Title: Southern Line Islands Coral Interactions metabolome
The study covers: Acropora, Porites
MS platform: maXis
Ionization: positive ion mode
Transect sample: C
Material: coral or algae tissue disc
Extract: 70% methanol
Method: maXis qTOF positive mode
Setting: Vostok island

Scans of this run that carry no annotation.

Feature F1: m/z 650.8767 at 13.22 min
• (242.926,1.00)
• (226.951,0.49)
• (158.963,0.43)
• (244.920,0.37)
• (309.907,0.28)
• (377.178,0.27)
• (264.125,0.26)
• (277.113,0.26)
• (310.888,0.26)
• (313.896,0.26)
• (295.109,0.26)
• (310.920,0.26)
• (616.378,0.25)
• (631.527,0.24)
• (124.917,0.23)
• (137.055,0.23)
• (288.923,0.23)
• (607.388,0.23)
• (140.068,0.22)
• (249.181,0.22)
• (635.414,0.22)
• (394.211,0.22)

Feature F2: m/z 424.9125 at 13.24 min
• (220.930,1.00)
• (288.923,0.74)
• (214.920,0.48)
• (250.937,0.32)
• (344.866,0.32)
• (207.130,0.25)
• (107.090,0.25)
• (380.889,0.23)
• (423.212,0.23)
• (239.084,0.22)
• (295.149,0.22)
• (215.918,0.21)
• (226.956,0.21)
• (236.900,0.21)
• (252.962,0.20)
• (295.064,0.20)
• (361.219,0.19)
• (372.230,0.19)
• (394.290,0.19)
• (131.038,0.19)
• (177.028,0.19)
• (233.935,0.19)

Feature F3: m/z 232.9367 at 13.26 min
• (140.914,1.00)
• (158.927,0.80)
• (151.858,0.43)
• (214.925,0.36)
• (170.930,0.35)
• (133.102,0.34)
• (159.119,0.33)
• (152.946,0.32)
• (125.097,0.31)
• (94.976,0.30)
• (125.987,0.30)
• (127.007,0.30)
• (143.042,0.29)
• (176.883,0.29)
• (96.929,0.28)
• (159.929,0.28)
• (175.085,0.28)
• (96.953,0.27)
• (167.950,0.27)
• (176.937,0.26)
• (97.025,0.25)
• (207.844,0.25)

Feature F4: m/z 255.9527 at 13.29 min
• (158.928,1.00)
• (140.917,0.66)
• (182.959,0.47)
• (143.092,0.45)
• (96.945,0.36)
• (219.911,0.36)
• (140.943,0.35)
• (112.921,0.34)
• (178.924,0.34)
• (200.857,0.34)
• (208.028,0.34)
• (140.047,0.32)
• (130.934,0.32)
• (97.066,0.30)
• (202.969,0.30)
• (108.991,0.30)
• (123.079,0.29)
• (150.957,0.28)
• (160.927,0.25)
• (218.856,0.25)
• (116.972,0.24)
• (132.043,0.24)

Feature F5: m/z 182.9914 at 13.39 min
• (98.963,1.00)
• (138.958,0.65)
• (101.946,0.46)
• (115.967,0.36)
• (116.926,0.34)
• (116.968,0.32)
• (119.962,0.31)
• (94.012,0.29)
• (130.948,0.29)
• (104.906,0.28)
• (114.956,0.27)
• (162.905,0.27)
• (126.972,0.27)
• (113.963,0.25)
• (154.056,0.24)
• (170.085,0.23)
• (142.942,0.21)
• (141.049,0.12)

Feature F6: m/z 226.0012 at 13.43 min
• (174.990,1.00)
• (184.973,0.76)
• (98.963,0.57)
• (116.935,0.51)
• (188.957,0.51)
• (120.954,0.49)
• (110.022,0.46)
• (118.963,0.46)
• (141.937,0.46)
• (193.947,0.43)
• (123.933,0.41)
• (130.963,0.39)
• (181.951,0.39)
• (116.959,0.38)
• (135.946,0.38)
• (137.960,0.38)
• (117.934,0.37)
• (141.977,0.37)
• (145.925,0.35)
• (101.948,0.34)
• (223.810,0.33)
• (146.965,0.31)

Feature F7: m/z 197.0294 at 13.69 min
• (156.961,1.00)
• (138.947,0.59)
• (138.963,0.35)
• (174.971,0.35)
• (106.993,0.32)
• (120.950,0.28)
• (115.028,0.26)
• (140.959,0.21)
• (110.942,0.21)
• (117.933,0.19)
• (116.968,0.18)
• (118.924,0.18)
• (162.067,0.18)
• (176.980,0.17)
• (188.976,0.17)
• (122.953,0.13)
• (154.907,0.12)
• (139.035,0.05)
